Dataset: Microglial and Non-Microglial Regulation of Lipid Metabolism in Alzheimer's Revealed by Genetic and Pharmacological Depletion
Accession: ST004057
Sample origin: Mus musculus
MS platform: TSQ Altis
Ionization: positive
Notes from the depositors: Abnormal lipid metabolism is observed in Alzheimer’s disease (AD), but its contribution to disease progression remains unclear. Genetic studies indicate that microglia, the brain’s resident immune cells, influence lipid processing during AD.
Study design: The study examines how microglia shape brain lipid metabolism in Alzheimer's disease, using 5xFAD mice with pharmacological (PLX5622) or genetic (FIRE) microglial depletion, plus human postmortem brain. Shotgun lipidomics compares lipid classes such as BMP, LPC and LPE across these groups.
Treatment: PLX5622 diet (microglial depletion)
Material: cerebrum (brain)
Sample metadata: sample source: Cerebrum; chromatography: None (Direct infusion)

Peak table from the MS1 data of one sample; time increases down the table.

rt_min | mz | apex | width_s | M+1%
5.73 | 622.3 | 2.0e5 | 31 | -
5.73 | 606.9 | 1.9e5 | 8 | 59
5.73 | 652.6 | 1.7e5 | 14 | -
5.73 | 677.9 | 1.5e5 | 15 | -
5.73 | 856.2 | 1.5e5 | 11 | -
5.73 | 981.6 | 1.5e5 | 28 | -
5.73 | 911.2 | 1.4e5 | 8 | -
5.73 | 965.3 | 1.3e5 | 32 | -
5.73 | 966.0 | 1.2e5 | 5 | -
5.74 | 731.8 | 2.3e5 | 10 | -
5.74 | 944.0 | 1.9e5 | 8 | -
5.74 | 613.3 | 1.9e5 | 8 | -
5.74 | 881.8 | 1.7e5 | 10 | -
5.74 | 889.2 | 1.4e5 | 6 | -
5.74 | 954.9 | 1.4e5 | 9 | -
5.74 | 974.8 | 1.3e5 | 32 | -
5.76 | 629.5 | 2.3e5 | 44 | -
5.76 | 687.9 | 2.2e5 | 27 | -
5.76 | 930.5 | 1.6e5 | 51 | -
5.76 | 650.9 | 1.4e5 | 10 | -
5.76 | 932.2 | 1.3e5 | 25 | -
5.76 | 645.8 | 1.3e5 | 5 | -
5.76 | 893.2 | 1.3e5 | 6 | -
5.76 | 602.9 | 1.3e5 | 18 | -
5.76 | 611.9 | 1.2e5 | 6 | -
5.76 | 984.1 | 1.2e5 | 10 | -
5.77 | 915.8 | 1.7e5 | 15 | -
5.77 | 640.8 | 1.4e5 | 15 | -
5.77 | 639.8 | 1.4e5 | 6 | -
5.77 | 678.7 | 1.3e5 | 23 | -
5.77 | 890.0 | 1.3e5 | 8 | -
5.77 | 610.6 | 1.3e5 | 9 | -
5.77 | 939.2 | 1.2e5 | 10 | -
5.78 | 615.8 | 1.8e5 | 16 | -
5.78 | 632.0 | 1.8e5 | 4 | -
5.78 | 926.9 | 1.7e5 | 9 | -
5.78 | 719.9 | 1.7e5 | 14 | -
5.78 | 875.0 | 1.6e5 | 18 | -
5.78 | 647.1 | 1.6e5 | 6 | -
5.78 | 627.1 | 1.4e5 | 9 | -
5.78 | 981.0 | 1.3e5 | 15 | -
5.78 | 956.1 | 1.2e5 | 8 | -
5.78 | 967.2 | 1.1e5 | 18 | -
5.78 | 668.9 | 1.0e5 | 6 | -
5.80 | 639.4 | 1.9e5 | 14 | -
5.80 | 625.3 | 1.5e5 | 26 | -
5.80 | 986.2 | 1.3e5 | 5 | -
5.80 | 968.9 | 1.3e5 | 7 | -
5.80 | 627.9 | 1.1e5 | 22 | -
5.80 | 989.2 | 1.0e5 | 10 | -
5.81 | 891.2 | 1.7e5 | 10 | -
5.81 | 886.7 | 1.7e5 | 24 | -
5.81 | 970.5 | 1.5e5 | 39 | -
5.81 | 949.3 | 1.5e5 | 10 | -
5.81 | 877.9 | 1.1e5 | 7 | -
5.82 | 845.5 | 1.8e5 | 14 | -
5.82 | 928.8 | 1.5e5 | 28 | -
5.82 | 617.8 | 1.5e5 | 16 | -
5.82 | 966.6 | 1.4e5 | 13 | -
5.84 | 705.8 | 2.1e5 | 6 | -
5.84 | 904.5 | 1.7e5 | 23 | -
5.84 | 616.5 | 1.5e5 | 47 | -
5.84 | 896.0 | 1.3e5 | 10 | -
5.84 | 948.8 | 1.3e5 | 12 | -
5.85 | 648.3 | 2.0e5 | 15 | -
5.85 | 665.5 | 1.8e5 | 21 | -
5.85 | 828.0 | 1.7e5 | 10 | -
5.85 | 963.8 | 1.6e5 | 20 | -
5.85 | 631.0 | 1.6e5 | 12 | -
5.85 | 879.2 | 1.6e5 | 6 | -
5.85 | 918.9 | 1.4e5 | 15 | -
5.85 | 936.0 | 1.3e5 | 26 | -
5.85 | 614.2 | 1.2e5 | 12 | -
5.85 | 965.9 | 1.1e5 | 10 | -
5.86 | 728.6 | 1.8e5 | 9 | -
5.86 | 608.6 | 1.5e5 | 3 | -
5.86 | 970.9 | 1.4e5 | 9 | -
5.86 | 984.4 | 1.4e5 | 13 | -
5.86 | 995.2 | 1.2e5 | 10 | -
5.86 | 978.6 | 8.4e4 | 6 | -
5.88 | 617.4 | 2.0e5 | 54 | -
5.88 | 657.7 | 1.9e5 | 14 | -
5.88 | 905.6 | 1.9e5 | 33 | -
5.88 | 943.1 | 1.7e5 | 17 | -
5.88 | 620.0 | 1.5e5 | 10 | -
5.88 | 652.3 | 1.5e5 | 8 | -
5.88 | 937.4 | 1.2e5 | 12 | -
5.89 | 744.5 | 2.2e5 | 17 | -
5.89 | 671.5 | 2.0e5 | 24 | -
5.89 | 719.0 | 1.7e5 | 5 | -
5.89 | 949.6 | 1.6e5 | 23 | 76
5.89 | 867.3 | 1.5e5 | 18 | -
5.89 | 919.7 | 1.4e5 | 10 | -
5.89 | 934.6 | 1.4e5 | 20 | -
5.89 | 872.1 | 1.4e5 | 4 | -
5.91 | 732.0 | 2.3e5 | 10 | -
5.91 | 932.6 | 2.3e5 | 14 | -
5.91 | 950.8 | 2.2e5 | 14 | -
5.91 | 955.6 | 2.0e5 | 18 | -
5.91 | 896.7 | 1.9e5 | 9 | -
5.91 | 910.5 | 1.9e5 | 14 | -
5.91 | 913.3 | 1.6e5 | 6 | -
5.91 | 912.3 | 1.4e5 | 6 | -
5.91 | 893.6 | 1.4e5 | 30 | -
5.91 | 636.1 | 1.3e5 | 4 | -
5.91 | 998.1 | 1.2e5 | 16 | 97
5.91 | 997.1 | 1.0e5 | 10 | -
5.92 | 703.6 | 2.2e5 | 40 | -
5.92 | 661.7 | 1.6e5 | 22 | -
5.92 | 939.7 | 1.6e5 | 42 | -
5.92 | 920.7 | 1.5e5 | 21 | -
5.92 | 959.5 | 1.4e5 | 26 | -
5.92 | 985.3 | 1.3e5 | 15 | -
5.93 | 857.1 | 1.8e5 | 16 | -
5.93 | 924.5 | 1.5e5 | 14 | 89
5.93 | 661.3 | 1.5e5 | 14 | -
5.93 | 993.9 | 1.4e5 | 23 | -
5.95 | 721.1 | 2.4e5 | 6 | -
5.95 | 877.5 | 2.2e5 | 15 | 80
5.95 | 677.6 | 1.7e5 | 27 | -
5.95 | 916.3 | 1.7e5 | 30 | -
5.95 | 706.7 | 1.7e5 | 4 | -
5.95 | 639.1 | 1.5e5 | 9 | -
5.95 | 962.7 | 1.3e5 | 10 | -
5.95 | 642.1 | 1.2e5 | 6 | -
5.95 | 665.2 | 1.1e5 | 8 | -
5.96 | 718.3 | 1.7e5 | 20 | -
5.96 | 647.1 | 1.6e5 | 19 | -
5.96 | 869.0 | 1.6e5 | 5 | 87
5.96 | 873.7 | 1.4e5 | 15 | -
5.96 | 938.7 | 1.4e5 | 30 | -
5.96 | 972.6 | 1.2e5 | 13 | -
5.96 | 613.8 | 1.2e5 | 8 | -
5.96 | 626.5 | 1.1e5 | 22 | -
5.96 | 975.9 | 1.0e5 | 14 | -
5.97 | 687.4 | 2.3e5 | 23 | -
5.97 | 652.7 | 2.2e5 | 3 | -
5.97 | 709.7 | 2.2e5 | 10 | -
5.97 | 913.9 | 2.1e5 | 33 | -
5.97 | 882.7 | 2.1e5 | 29 | -
5.97 | 691.7 | 2.0e5 | 16 | -
5.97 | 910.1 | 1.1e5 | 5 | -
5.99 | 651.1 | 1.6e5 | 11 | -
5.99 | 621.7 | 1.6e5 | 4 | -
5.99 | 617.9 | 1.5e5 | 9 | -
5.99 | 701.9 | 1.2e5 | 9 | -
5.99 | 920.0 | 1.1e5 | 8 | 89
5.99 | 997.6 | 9.7e4 | 14 | -
6.00 | 730.2 | 2.2e5 | 22 | -
6.00 | 779.1 | 2.2e5 | 10 | -
6.00 | 619.5 | 1.6e5 | 3 | -
6.00 | 971.8 | 1.5e5 | 10 | 65
6.00 | 944.3 | 1.5e5 | 6 | -
6.00 | 614.8 | 1.5e5 | 6 | -
6.00 | 912.7 | 1.5e5 | 34 | -
6.00 | 967.5 | 1.3e5 | 14 | -
6.00 | 988.4 | 1.2e5 | 11 | -
6.00 | 931.0 | 1.2e5 | 17 | -
6.00 | 961.6 | 1.2e5 | 15 | -
6.00 | 966.3 | 1.2e5 | 6 | -
6.00 | 889.1 | 1.1e5 | 6 | -
6.00 | 868.2 | 9.9e4 | 6 | -
6.01 | 690.7 | 1.7e5 | 9 | -
6.01 | 963.3 | 1.4e5 | 17 | -
6.01 | 650.3 | 1.3e5 | 20 | -
6.01 | 604.9 | 1.2e5 | 5 | -
6.01 | 715.1 | 1.2e5 | 15 | -
6.01 | 964.8 | 1.1e5 | 14 | -
6.03 | 846.6 | 2.3e5 | 185 | -
6.03 | 918.1 | 1.8e5 | 7 | -
6.03 | 618.9 | 1.6e5 | 12 | -
6.03 | 611.8 | 1.4e5 | 15 | -
6.03 | 907.8 | 1.3e5 | 14 | -
6.03 | 656.8 | 1.2e5 | 14 | -
6.03 | 975.2 | 9.2e4 | 13 | -
6.03 | 877.8 | 8.9e4 | 6 | -
6.04 | 865.2 | 1.4e5 | 5 | -
6.04 | 630.2 | 1.2e5 | 14 | -
6.04 | 632.9 | 1.2e5 | 9 | -
6.04 | 633.9 | 1.1e5 | 14 | -
6.05 | 642.4 | 2.3e5 | 9 | -
6.05 | 745.7 | 2.0e5 | 14 | -
6.05 | 690.3 | 1.8e5 | 4 | -
6.05 | 678.7 | 1.6e5 | 10 | -
6.05 | 613.4 | 1.5e5 | 12 | -
6.05 | 955.9 | 9.8e4 | 14 | -
6.05 | 925.9 | 9.5e4 | 10 | -
6.07 | 744.5 | 2.3e5 | 21 | -
6.07 | 672.7 | 1.9e5 | 7 | -
6.07 | 631.0 | 1.6e5 | 5 | -
6.07 | 672.0 | 1.6e5 | 6 | -
6.07 | 711.9 | 1.3e5 | 5 | -
6.07 | 914.6 | 1.2e5 | 6 | -
6.07 | 941.8 | 1.2e5 | 22 | -
6.07 | 955.1 | 9.6e4 | 10 | -
6.08 | 619.5 | 2.3e5 | 7 | -
6.08 | 882.0 | 2.0e5 | 25 | -
6.08 | 620.3 | 2.0e5 | 12 | -
6.08 | 909.6 | 1.5e5 | 16 | -
6.08 | 942.6 | 1.3e5 | 44 | -
6.08 | 647.9 | 1.3e5 | 6 | -
6.08 | 961.5 | 1.1e5 | 27 | -
6.08 | 721.8 | 1.1e5 | 12 | -
6.08 | 983.1 | 1.1e5 | 8 | -
6.08 | 968.6 | 1.1e5 | 5 | -
6.08 | 991.7 | 1.0e5 | 24 | -
6.08 | 894.0 | 9.8e4 | 8 | -
6.09 | 666.7 | 1.4e5 | 20 | -
6.09 | 876.1 | 1.4e5 | 7 | -
6.09 | 607.6 | 1.3e5 | 10 | -
6.09 | 996.3 | 8.9e4 | 6 | -
6.09 | 952.8 | 5.6e4 | 5 | -
6.11 | 649.0 | 1.7e5 | 10 | -
6.11 | 921.6 | 1.2e5 | 8 | -
6.11 | 911.0 | 1.2e5 | 12 | -
6.11 | 652.0 | 1.1e5 | 9 | -
6.12 | 621.8 | 1.8e5 | 18 | 53
6.12 | 898.2 | 1.7e5 | 13 | 74
6.12 | 612.3 | 1.7e5 | 16 | -
6.12 | 604.5 | 1.5e5 | 22 | -
6.12 | 888.1 | 1.5e5 | 7 | -
6.12 | 600.9 | 1.5e5 | 5 | -
6.12 | 669.7 | 1.3e5 | 9 | -
6.12 | 977.9 | 1.3e5 | 14 | -
6.12 | 665.9 | 1.1e5 | 9 | -
6.12 | 993.0 | 9.6e4 | 5 | -
6.13 | 731.9 | 2.5e5 | 8 | -
6.13 | 726.5 | 1.8e5 | 8 | -
6.13 | 851.2 | 1.6e5 | 10 | -
6.13 | 728.4 | 1.6e5 | 19 | -
6.13 | 719.4 | 1.6e5 | 45 | -
6.13 | 906.2 | 1.3e5 | 7 | -
6.13 | 966.6 | 1.3e5 | 7 | -
6.13 | 934.9 | 1.3e5 | 17 | -
6.13 | 891.9 | 1.2e5 | 12 | -
6.13 | 934.1 | 1.1e5 | 9 | -
6.15 | 716.8 | 1.5e5 | 6 | -
6.15 | 877.0 | 1.4e5 | 10 | -
6.15 | 717.8 | 1.4e5 | 13 | -
6.15 | 962.6 | 1.3e5 | 36 | -
6.15 | 988.1 | 1.0e5 | 13 | -
6.16 | 702.6 | 2.4e5 | 10 | -
6.16 | 825.5 | 2.3e5 | 27 | -
6.16 | 824.2 | 1.9e5 | 9 | -
6.16 | 614.4 | 1.6e5 | 11 | -
6.16 | 670.5 | 1.4e5 | 41 | -
6.16 | 660.1 | 1.4e5 | 10 | -
6.16 | 626.0 | 1.3e5 | 17 | -
6.16 | 947.7 | 1.1e5 | 15 | -
6.16 | 985.5 | 1.1e5 | 15 | -
6.16 | 973.4 | 1.1e5 | 18 | -
6.16 | 987.2 | 9.8e4 | 10 | -
6.17 | 901.7 | 1.4e5 | 18 | -
6.17 | 941.4 | 1.2e5 | 7 | -
6.17 | 606.5 | 1.1e5 | 30 | -
6.19 | 659.5 | 2.3e5 | 6 | 57
6.19 | 871.3 | 1.9e5 | 10 | -
6.19 | 688.0 | 1.6e5 | 8 | -
6.19 | 676.6 | 1.5e5 | 3 | -
6.19 | 613.0 | 1.5e5 | 6 | -
6.19 | 943.3 | 1.3e5 | 7 | -
6.19 | 625.8 | 1.2e5 | 5 | -
6.19 | 909.2 | 1.1e5 | 19 | -
6.19 | 903.2 | 9.7e4 | 8 | -
6.19 | 994.9 | 9.1e4 | 17 | -
6.19 | 884.0 | 5.1e4 | 6 | -
6.20 | 881.2 | 9.8e4 | 9 | -
6.20 | 993.4 | 8.1e4 | 6 | -
6.21 | 906.6 | 2.0e5 | 6 | -
6.21 | 705.5 | 1.7e5 | 18 | -
6.21 | 640.1 | 1.5e5 | 12 | -
6.21 | 969.8 | 1.4e5 | 34 | -
6.21 | 617.0 | 1.4e5 | 4 | -
6.21 | 624.8 | 1.3e5 | 4 | -
6.21 | 989.6 | 1.3e5 | 25 | -
6.21 | 668.8 | 1.1e5 | 25 | -
6.21 | 981.5 | 1.1e5 | 25 | -
6.21 | 664.3 | 1.1e5 | 6 | -
6.21 | 866.0 | 1.0e5 | 10 | -
6.21 | 996.3 | 9.1e4 | 6 | 72
6.23 | 990.7 | 1.6e5 | 24 | 90
6.23 | 654.7 | 1.6e5 | 16 | -
6.23 | 657.1 | 1.4e5 | 6 | -
6.23 | 899.0 | 1.0e5 | 6 | -
6.24 | 828.2 | 2.3e5 | 8 | -
6.24 | 689.5 | 2.1e5 | 31 | -
6.24 | 890.8 | 1.5e5 | 16 | -
6.24 | 972.6 | 1.4e5 | 6 | -
6.24 | 961.1 | 9.4e4 | 13 | -
6.25 | 826.3 | 1.6e5 | 6 | -
6.25 | 605.7 | 1.5e5 | 3 | -
6.25 | 635.1 | 1.5e5 | 8 | -
6.25 | 603.1 | 1.4e5 | 12 | -
6.25 | 887.6 | 1.2e5 | 25 | -
6.25 | 638.7 | 1.1e5 | 8 | -
6.25 | 639.7 | 1.1e5 | 5 | -
6.25 | 915.1 | 1.1e5 | 6 | -
6.25 | 980.5 | 9.2e4 | 27 | -
6.25 | 940.1 | 8.3e4 | 16 | -
6.27 | 728.6 | 1.8e5 | 14 | -
6.27 | 859.0 | 1.8e5 | 14 | -
6.27 | 885.8 | 1.5e5 | 10 | -
6.27 | 641.9 | 1.4e5 | 13 | -
6.27 | 614.9 | 1.4e5 | 9 | -
6.27 | 946.0 | 1.3e5 | 8 | -
6.27 | 996.7 | 1.2e5 | 10 | -
6.27 | 970.5 | 1.1e5 | 22 | -
6.28 | 902.5 | 1.7e5 | 25 | -
6.28 | 890.4 | 1.3e5 | 22 | -
6.29 | 869.9 | 2.5e5 | 5 | -
6.29 | 725.8 | 1.3e5 | 6 | -
6.29 | 971.6 | 1.1e5 | 12 | -
6.29 | 702.0 | 8.6e4 | 6 | -
6.29 | 954.8 | 8.4e4 | 7 | -
6.31 | 829.6 | 2.4e5 | 23 | -
6.31 | 822.9 | 2.2e5 | 8 | -
6.31 | 627.3 | 1.7e5 | 8 | -
6.31 | 640.9 | 1.2e5 | 23 | -
6.31 | 661.1 | 1.1e5 | 13 | -
6.31 | 838.0 | 1.0e5 | 6 | -
6.31 | 685.0 | 8.8e4 | 9 | -
6.31 | 937.8 | 8.1e4 | 8 | -
6.32 | 708.1 | 2.1e5 | 8 | -
6.32 | 675.8 | 1.7e5 | 6 | -
6.32 | 772.0 | 1.6e5 | 6 | -
6.32 | 628.4 | 1.2e5 | 23 | -
6.32 | 664.7 | 1.2e5 | 10 | -
6.32 | 984.8 | 1.1e5 | 30 | 90
6.32 | 974.3 | 9.1e4 | 18 | -
6.32 | 957.1 | 6.2e4 | 5 | -
6.33 | 731.8 | 2.5e5 | 6 | -
6.33 | 827.3 | 2.1e5 | 18 | -
6.33 | 721.7 | 1.7e5 | 17 | -
6.33 | 677.4 | 1.5e5 | 7 | -
6.33 | 620.4 | 1.4e5 | 10 | -
6.33 | 690.8 | 1.4e5 | 11 | -
6.33 | 914.1 | 1.3e5 | 9 | -
6.33 | 667.0 | 1.3e5 | 12 | -
6.33 | 903.9 | 1.3e5 | 5 | -
6.33 | 954.5 | 1.2e5 | 28 | -
6.33 | 704.0 | 1.1e5 | 10 | -
6.33 | 894.7 | 1.0e5 | 6 | -
6.33 | 941.8 | 9.9e4 | 5 | -
6.33 | 616.1 | 7.7e4 | 6 | -
6.35 | 826.1 | 1.9e5 | 6 | -
6.35 | 860.2 | 1.8e5 | 14 | -
6.35 | 642.2 | 1.3e5 | 4 | -
6.35 | 986.8 | 1.0e5 | 11 | -
6.35 | 943.6 | 1.0e5 | 14 | -
6.35 | 602.5 | 9.3e4 | 7 | -
6.35 | 951.8 | 8.0e4 | 7 | -
6.36 | 632.3 | 1.4e5 | 9 | -
6.36 | 718.6 | 1.2e5 | 7 | -
6.36 | 627.7 | 1.2e5 | 9 | -
6.36 | 966.7 | 1.2e5 | 10 | -
6.36 | 888.3 | 1.1e5 | 8 | -
6.36 | 630.2 | 1.1e5 | 7 | -
6.36 | 983.9 | 1.1e5 | 14 | -
6.36 | 937.1 | 9.9e4 | 5 | -
6.37 | 744.8 | 1.7e5 | 4 | -
6.37 | 712.9 | 1.7e5 | 7 | -
6.37 | 728.3 | 1.7e5 | 11 | -
6.37 | 671.5 | 1.5e5 | 22 | -
6.37 | 744.1 | 1.4e5 | 6 | -
6.37 | 658.8 | 1.2e5 | 20 | -
6.37 | 671.0 | 1.2e5 | 6 | -
6.37 | 919.6 | 1.1e5 | 16 | -
6.37 | 982.5 | 1.1e5 | 15 | -
6.37 | 943.9 | 1.1e5 | 10 | -
6.37 | 945.6 | 1.1e5 | 13 | -
6.37 | 952.4 | 9.1e4 | 30 | -
6.37 | 619.9 | 9.1e4 | 7 | -
6.39 | 870.2 | 2.0e5 | 6 | -
6.39 | 612.5 | 1.8e5 | 14 | -
6.39 | 888.7 | 1.6e5 | 18 | -
6.39 | 831.9 | 1.3e5 | 10 | -
6.39 | 895.5 | 1.2e5 | 14 | -
6.39 | 880.8 | 1.0e5 | 6 | -
6.39 | 665.9 | 9.0e4 | 6 | -
6.39 | 983.0 | 7.7e4 | 15 | -
6.40 | 858.6 | 2.1e5 | 7 | -
6.40 | 896.5 | 2.0e5 | 26 | -
6.40 | 837.5 | 1.9e5 | 40 | -
6.40 | 906.5 | 1.4e5 | 18 | -
6.40 | 610.9 | 1.0e5 | 15 | -
6.41 | 724.8 | 2.4e5 | 8 | -
6.41 | 699.4 | 1.8e5 | 170 | -
6.41 | 660.8 | 1.5e5 | 6 | -
6.41 | 623.1 | 1.4e5 | 20 | -
6.41 | 872.0 | 1.2e5 | 15 | -
6.41 | 719.1 | 1.2e5 | 10 | -
6.41 | 605.9 | 1.1e5 | 7 | -
6.41 | 923.6 | 1.1e5 | 18 | -
6.41 | 884.9 | 1.1e5 | 6 | -
6.41 | 940.0 | 9.6e4 | 7 | -
6.41 | 946.1 | 9.1e4 | 4 | -
6.43 | 691.7 | 1.9e5 | 20 | -
6.43 | 988.7 | 1.6e5 | 5 | 76
6.43 | 824.1 | 1.5e5 | 10 | -
6.43 | 821.9 | 1.5e5 | 7 | -
